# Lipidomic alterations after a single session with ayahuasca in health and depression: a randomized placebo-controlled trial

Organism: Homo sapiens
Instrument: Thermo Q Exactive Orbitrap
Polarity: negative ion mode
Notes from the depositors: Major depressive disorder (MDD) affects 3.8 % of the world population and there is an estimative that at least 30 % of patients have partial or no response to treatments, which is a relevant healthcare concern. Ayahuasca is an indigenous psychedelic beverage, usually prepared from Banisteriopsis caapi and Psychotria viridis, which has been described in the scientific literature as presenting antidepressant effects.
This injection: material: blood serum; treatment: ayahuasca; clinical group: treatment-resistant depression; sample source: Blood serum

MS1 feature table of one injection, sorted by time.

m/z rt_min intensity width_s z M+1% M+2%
391.305 7.84 6.5e4 19 - - -
430.836 7.85 1.2e5 15 - - -
465.037 7.85 9.3e4 10 - - -
140.986 7.85 8.8e4 14 - - -
131.071 7.85 8.6e4 4 - - -
375.203 7.85 8.3e4 16 - - -
234.929 7.85 8.2e4 26 - - -
347.878 7.85 7.7e4 13 - - -
549.259 7.85 7.1e4 10 - - -
442.980 7.86 8.0e4 7 - - -
270.898 7.86 7.9e4 6 - - -
403.196 7.86 7.6e4 5 - - -
256.958 7.86 6.9e4 15 - - -
405.213 7.86 6.7e4 6 - - -
316.925 7.87 8.0e4 21 - - -
249.150 7.87 7.1e4 20 - - -
169.017 7.89 8.3e4 44 - - -
251.148 7.89 8.1e4 64 - - -
141.062 7.90 1.2e5 23 - - -
332.884 7.90 9.1e4 24 - - -
512.838 7.90 8.3e4 13 - - -
116.929 7.90 8.2e4 7 - - -
167.071 7.90 7.9e4 7 - - -
223.028 7.90 7.8e4 9 - - -
378.059 7.90 7.7e4 9 - - -
470.260 7.91 1.1e5 18 - - -
372.866 7.91 1.0e5 14 - - -
445.243 7.91 8.7e4 16 - - -
186.114 7.91 8.3e4 10 - - -
141.026 7.91 8.2e4 7 - - -
218.963 7.91 7.5e4 24 - - -
333.156 7.91 7.4e4 14 - - -
201.077 7.92 1.4e5 14 - - -
580.362 7.92 1.1e5 17 - - -
314.916 7.92 8.0e4 32 - - -
407.187 7.92 8.0e4 9 - - -
157.994 7.92 7.9e4 7 - - -
229.144 7.92 7.0e4 4 - - -
275.026 7.93 1.1e5 35 - - -
435.861 7.93 9.5e4 22 - - -
146.972 7.93 9.2e4 4 - - -
183.005 7.93 8.1e4 9 - - -
116.080 7.93 7.7e4 69 - - -
127.997 7.93 7.1e4 13 - - -
147.963 7.95 1.1e5 8 - - -
241.181 7.95 1.1e5 10 - - -
431.228 7.95 1.1e5 22 - - -
572.804 7.95 8.4e4 28 - - -
158.989 7.96 1.1e5 38 - - -
127.076 7.96 1.0e5 10 - - -
301.078 7.96 8.7e4 12 - - -
259.155 7.96 8.2e4 9 - - -
459.261 7.96 8.1e4 8 - - -
313.239 7.96 7.2e4 16 - - -
227.092 7.97 9.4e4 35 - - -
319.034 7.97 7.2e4 7 - - -
285.207 7.98 1.1e5 34 - - -
301.165 7.98 8.5e4 21 - - -
568.226 7.98 8.4e4 16 - - -
137.028 8.00 3.6e5 81 - - -
341.196 8.00 9.8e4 15 - - -
229.108 8.00 9.4e4 10 - - -
289.909 8.00 9.2e4 30 - - -
249.150 8.00 9.0e4 10 - - -
169.123 8.00 7.4e4 10 - - -
343.176 8.01 1.2e5 24 - - -
599.216 8.01 9.6e4 22 - - -
259.119 8.01 9.3e4 22 - - -
192.139 8.01 7.8e4 6 - - -
419.230 8.01 7.2e4 7 - - -
197.118 8.01 7.1e4 15 - - -
149.009 8.01 6.6e4 13 - - -
375.894 8.02 1.6e5 43 - - -
327.145 8.02 6.5e4 5 - - -
359.208 8.03 8.6e4 15 - - -
280.236 8.05 1.3e5 24 - - -
357.192 8.05 1.3e5 20 - - -
569.223 8.05 1.3e5 19 - - -
503.286 8.05 1.0e5 7 - - -
438.277 8.05 9.9e4 4 - - -
389.182 8.05 9.3e4 74 - - -
403.196 8.05 8.5e4 7 - - -
845.611 8.06 3.8e5 37 - - -
379.252 8.06 2.4e5 33 - - -
168.030 8.06 9.9e4 65 - - -
567.224 8.07 2.5e5 32 - - -
221.066 8.07 1.6e5 13 - - -
452.074 8.07 1.3e5 9 - - -
283.192 8.07 9.5e4 14 - - -
298.247 8.07 8.4e4 7 - - -
421.300 8.07 8.2e4 8 - - -
433.245 8.07 7.0e4 6 - - -
216.004 8.08 1.3e5 8 - - -
466.434 8.08 1.2e5 9 - - -
361.187 8.08 1.0e5 24 - - -
256.958 8.08 8.0e4 6 - - -
446.261 8.08 7.8e4 7 - - -
331.176 8.09 1.2e5 28 - - -
387.330 8.09 7.7e4 6 - - -
512.837 8.09 6.6e4 5 - - -
684.597 8.11 3.8e5 24 - - -
660.553 8.11 2.0e5 13 - - -
807.504 8.11 2.0e5 5 - - -
465.253 8.11 1.9e5 10 - - -
213.015 8.11 1.3e5 22 - - -
126.987 8.11 9.8e4 12 - - -
283.155 8.11 9.1e4 9 - - -
378.059 8.11 8.0e4 6 - - -
341.270 8.12 1.1e5 7 - - -
377.003 8.12 1.1e5 15 - - -
203.029 8.12 1.0e5 7 - - -
487.210 8.12 9.4e4 4 - - -
408.287 8.12 9.2e4 6 - - -
314.917 8.12 7.6e4 5 - - -
299.187 8.12 7.1e4 7 - - -
843.595 8.13 4.1e5 46 - - -
522.239 8.13 2.2e5 40 - - -
298.157 8.13 1.3e5 10 - - -
453.394 8.13 1.1e5 5 - - -
243.160 8.13 1.0e5 9 - - -
172.954 8.13 8.9e4 4 - - -
317.197 8.13 8.3e4 19 - - -
548.258 8.14 2.6e5 41 - - -
597.218 8.14 2.3e5 42 1 39 -
331.140 8.14 1.6e5 19 - - -
173.082 8.14 1.4e5 17 - - -
437.025 8.14 1.3e5 4 - - -
122.033 8.14 8.9e4 5 - - -
413.220 8.14 8.9e4 5 - - -
174.962 8.14 7.6e4 7 - - -
453.299 8.16 2.3e5 8 - - -
365.032 8.16 1.2e5 20 - - -
149.009 8.16 1.1e5 4 - - -
375.203 8.16 9.8e4 3 - - -
313.238 8.16 9.7e4 4 - - -
495.317 8.16 9.1e4 6 - - -
407.187 8.16 8.4e4 9 - - -
241.145 8.17 1.2e5 18 - - -
243.124 8.17 1.2e5 13 - - -
445.267 8.17 1.0e5 13 - - -
257.212 8.17 9.1e4 10 - - -
285.135 8.17 8.5e4 5 - - -
116.080 8.17 8.3e4 10 - - -
315.145 8.18 1.6e5 18 - - -
681.578 8.18 1.3e5 7 - - -
415.233 8.18 1.2e5 31 - - -
248.080 8.19 1.8e5 26 - - -
393.171 8.19 1.1e5 18 - - -
126.905 8.20 1.5e5 35 - - -
778.587 8.20 1.4e5 10 - - -
390.914 8.20 1.3e5 13 - - -
173.045 8.20 1.1e5 24 - - -
275.027 8.20 8.8e4 6 - - -
217.108 8.22 1.3e5 28 - - -
697.326 8.22 1.1e5 7 - - -
301.129 8.22 1.0e5 7 - - -
445.243 8.22 9.3e4 7 - - -
141.011 8.23 2.8e5 31 - - -
242.221 8.23 2.8e5 81 - - -
112.002 8.23 1.8e5 33 - - -
209.004 8.23 1.3e5 12 - - -
187.134 8.23 1.3e5 13 - - -
227.129 8.23 1.3e5 14 - - -
868.607 8.23 1.2e5 14 - - -
471.262 8.23 8.7e4 25 - - -
168.020 8.24 1.6e5 6 - - -
113.061 8.24 1.5e5 18 - - -
561.451 8.24 1.4e5 8 - - -
215.129 8.24 1.3e5 6 - - -
116.929 8.24 1.3e5 4 - - -
291.008 8.24 1.1e5 3 - - -
229.144 8.24 9.4e4 18 - - -
161.045 8.24 8.1e4 7 - - -
624.236 8.25 1.8e5 46 - - -
127.040 8.25 1.4e5 11 - - -
640.266 8.25 1.2e5 6 - - -
363.043 8.25 1.0e5 5 - - -
373.187 8.27 2.4e5 47 - - -
509.351 8.27 1.8e5 7 - - -
466.577 8.27 1.5e5 10 - - -
397.332 8.27 1.5e5 26 - - -
693.247 8.27 1.5e5 12 - - -
157.050 8.27 1.1e5 12 - - -
633.495 8.27 1.1e5 5 - - -
151.040 8.28 2.7e5 264 - - -
202.030 8.28 2.3e5 12 - - -
717.462 8.28 1.6e5 21 - - -
173.118 8.28 1.5e5 37 - - -
330.893 8.28 1.4e5 18 - - -
599.217 8.28 1.1e5 12 - - -
255.124 8.28 1.1e5 9 - - -
302.999 8.28 1.1e5 7 - - -
473.282 8.28 1.0e5 4 - - -
529.269 8.28 1.0e5 5 - - -
225.150 8.28 1.0e5 7 - - -
407.265 8.29 2.7e5 23 - - -
487.210 8.29 1.3e5 8 - - -
407.187 8.29 8.7e4 5 - - -
280.236 8.30 1.5e5 16 - - -
855.593 8.30 1.3e5 7 - - -
345.155 8.30 1.3e5 39 - - -
299.150 8.32 1.5e5 59 - - -
331.176 8.32 1.3e5 8 - - -
271.228 8.32 1.1e5 6 - - -
360.017 8.32 1.0e5 15 - - -
301.166 8.32 8.4e4 12 - - -
159.103 8.33 1.6e5 22 - - -
441.018 8.33 1.3e5 7 - - -
257.103 8.33 1.2e5 21 - - -
131.071 8.33 1.0e5 24 - - -
413.291 8.33 8.8e4 5 - - -
465.034 8.34 2.7e5 9 - - -
381.338 8.34 2.6e5 26 - - -
532.286 8.34 1.6e5 20 - - -
173.082 8.34 1.6e5 7 - - -
586.332 8.34 1.6e5 4 - - -
315.927 8.34 1.4e5 12 - - -
341.196 8.34 1.1e5 4 - - -
122.033 8.34 1.0e5 10 - - -
535.472 8.35 1.2e5 4 - - -
255.949 8.35 9.2e4 7 - - -
789.613 8.36 1.7e5 43 - - -
270.252 8.36 1.7e5 38 - - -
229.108 8.36 1.6e5 12 - - -
301.078 8.38 1.5e5 20 - - -
466.434 8.38 1.5e5 11 - - -
354.014 8.38 1.2e5 6 - - -
141.012 8.39 2.9e5 22 - - -
336.964 8.39 2.0e5 39 - - -
180.067 8.39 1.8e5 60 - - -
140.972 8.39 1.6e5 27 - - -
259.119 8.39 1.5e5 7 - - -
592.321 8.39 1.3e5 14 - - -
116.929 8.39 1.2e5 4 - - -
118.041 8.39 1.2e5 9 - - -
168.020 8.39 1.1e5 4 - - -
137.027 8.40 3.7e5 13 - - -
465.582 8.40 3.2e5 6 - - -
509.351 8.40 2.0e5 6 - - -
625.287 8.40 1.6e5 7 - - -
543.320 8.40 1.5e5 16 - - -
216.918 8.40 1.4e5 29 - - -
141.092 8.40 1.4e5 16 - - -
245.997 8.40 1.2e5 6 - - -
475.254 8.40 1.2e5 5 - - -
200.174 8.40 1.1e5 11 - - -
660.554 8.41 2.5e5 7 - - -
775.613 8.41 2.4e5 15 - - -
463.328 8.41 1.9e5 12 - - -
369.301 8.41 1.6e5 23 - - -
313.238 8.41 1.0e5 7 - - -
201.077 8.42 1.6e5 11 - - -
407.187 8.42 1.6e5 4 - - -
551.343 8.42 1.5e5 8 - - -
116.080 8.42 1.4e5 8 - - -
447.334 8.42 1.4e5 12 - - -
278.001 8.42 1.1e5 6 - - -
224.993 8.44 1.6e5 24 - - -
241.145 8.44 1.5e5 11 - - -
142.012 8.44 1.3e5 11 - - -
223.028 8.44 1.3e5 5 - - -
699.469 8.44 1.3e5 5 - - -
287.045 8.44 1.1e5 7 - - -
504.217 8.45 2.9e5 4 - - -
217.014 8.45 2.8e5 5 - - -
478.325 8.45 1.3e5 10 - - -
163.040 8.45 1.3e5 5 - - -
298.247 8.45 1.2e5 8 - - -
227.129 8.45 9.0e4 6 - - -
454.292 8.46 3.0e5 26 - - -
859.534 8.46 2.0e5 7 - - -
473.283 8.46 2.0e5 12 - - -
401.219 8.46 1.7e5 23 - - -
529.269 8.46 1.7e5 31 - - -
375.166 8.46 1.7e5 20 - - -
229.144 8.46 1.6e5 8 - - -
203.983 8.46 1.5e5 17 - - -
418.914 8.46 1.5e5 28 - - -
301.166 8.46 1.3e5 13 - - -
301.129 8.46 1.2e5 3 - - -
484.313 8.46 1.2e5 4 - - -
221.067 8.46 1.0e5 15 - - -
331.140 8.47 2.0e5 15 - - -
209.004 8.47 1.6e5 17 - - -
200.945 8.47 1.5e5 11 - - -
224.023 8.47 1.3e5 21 - - -
341.197 8.47 1.3e5 4 - - -
633.493 8.47 1.3e5 4 - - -
593.516 8.47 1.2e5 23 - - -
285.207 8.47 1.2e5 21 - - -
145.087 8.47 9.2e4 9 - - -
255.124 8.49 1.1e5 9 - - -
141.024 8.49 1.1e5 5 - - -
466.282 8.50 3.5e5 9 - - -
141.011 8.50 3.1e5 9 - - -
216.996 8.50 2.8e5 5 - - -
438.278 8.50 1.7e5 28 - - -
259.155 8.50 1.6e5 34 - - -
387.275 8.51 1.6e5 4 - - -
126.987 8.51 1.1e5 5 - - -
291.008 8.52 1.7e5 18 - - -
588.308 8.52 1.1e5 6 - - -
846.618 8.53 2.4e5 37 - - -
203.030 8.53 1.8e5 24 - - -
358.946 8.53 1.4e5 20 - - -
394.981 8.53 1.3e5 8 - - -
256.946 8.53 1.3e5 19 - - -
331.176 8.53 1.2e5 7 - - -
127.077 8.53 1.1e5 7 - - -
116.453 8.53 1.1e5 13 - - -
369.301 8.55 2.0e5 33 - - -
228.046 8.55 1.9e5 29 - - -
415.233 8.55 1.8e5 20 - - -
434.933 8.55 1.6e5 29 - - -
378.059 8.55 1.3e5 7 - - -
157.051 8.55 1.1e5 9 - - -
216.992 8.56 3.2e5 9 - - -
509.357 8.56 2.9e5 4 - - -
319.034 8.56 1.8e5 9 - - -
169.017 8.56 1.0e5 6 - - -
391.305 8.57 3.8e5 34 - - -
126.905 8.57 1.2e5 14 - - -
460.331 8.58 2.4e5 17 - - -
122.033 8.58 1.7e5 12 - - -
215.129 8.58 1.6e5 20 - - -
448.997 8.58 1.5e5 7 - - -
127.996 8.58 1.1e5 8 - - -
137.027 8.59 3.6e5 22 - - -
431.229 8.59 2.0e5 13 - - -
327.254 8.59 1.9e5 17 - - -
282.252 8.59 1.8e5 44 - - -
448.291 8.59 1.4e5 9 - - -
113.061 8.59 1.3e5 17 - - -
532.287 8.59 1.2e5 5 - - -
127.040 8.59 1.1e5 13 - - -
465.253 8.61 2.9e5 9 - - -
793.568 8.61 2.5e5 39 - - -
302.999 8.61 2.0e5 17 - - -
300.081 8.61 1.7e5 28 - - -
392.906 8.61 1.6e5 8 - - -
931.568 8.61 1.5e5 4 - - -
300.263 8.61 1.4e5 7 - - -
375.203 8.61 1.4e5 7 - - -
473.274 8.61 1.2e5 6 - - -
423.260 8.61 9.4e4 5 - - -
691.561 8.62 4.0e5 7 - - -
604.252 8.62 3.6e5 5 1 48 -
545.283 8.62 3.2e5 12 - - -
217.014 8.62 2.9e5 9 - - -
525.310 8.62 2.5e5 60 - - -
304.964 8.62 2.5e5 58 - - -
731.477 8.62 2.3e5 19 - - -
396.983 8.62 2.1e5 12 - - -
495.442 8.62 2.0e5 13 - - -
215.010 8.62 1.9e5 74 - - -
267.233 8.62 1.8e5 55 - - -
314.980 8.62 1.7e5 30 - - -
200.174 8.62 1.4e5 11 - - -
359.208 8.62 1.3e5 9 - - -
371.171 8.62 1.0e5 6 - - -
659.550 8.63 3.9e5 18 - - -
325.311 8.63 3.8e5 28 - - -
717.462 8.63 3.1e5 6 - - -
816.576 8.63 2.6e5 17 - - -
663.529 8.63 2.3e5 21 - - -
637.305 8.63 1.9e5 9 - - -
313.165 8.63 1.9e5 33 - - -
140.972 8.63 1.7e5 30 - - -
691.339 8.63 1.7e5 9 - - -
495.318 8.63 1.7e5 9 - - -
341.270 8.63 1.6e5 9 - - -
317.197 8.63 1.4e5 11 - - -
466.584 8.63 1.4e5 8 - - -
116.080 8.63 1.3e5 13 - - -
433.316 8.63 1.3e5 8 - - -
141.053 8.63 1.0e5 8 - - -
141.023 8.64 3.0e5 85 - - -
441.019 8.64 2.3e5 6 - - -
549.295 8.64 1.4e5 7 - - -
287.045 8.64 1.3e5 5 - - -
116.579 8.66 1.8e5 69 - - -
434.860 8.66 1.5e5 17 - - -
162.020 8.66 1.4e5 6 - - -
173.118 8.66 1.2e5 9 - - -
226.145 8.66 1.2e5 4 - - -
421.309 8.67 4.3e5 5 - - -
285.271 8.67 2.9e5 37 - - -
382.012 8.67 2.4e5 41 - - -
330.893 8.67 1.7e5 9 - - -
660.554 8.67 1.6e5 15 - - -
194.989 8.67 1.4e5 7 - - -
229.108 8.67 1.3e5 12 - - -
909.549 8.68 3.3e5 4 - - -
621.208 8.68 2.6e5 36 - - -
360.017 8.68 2.0e5 11 - - -
431.337 8.68 2.0e5 4 - - -
411.348 8.68 1.9e5 11 - - -
174.992 8.68 1.4e5 9 - - -
423.384 8.69 3.0e5 30 - - -
565.267 8.69 2.3e5 4 - - -
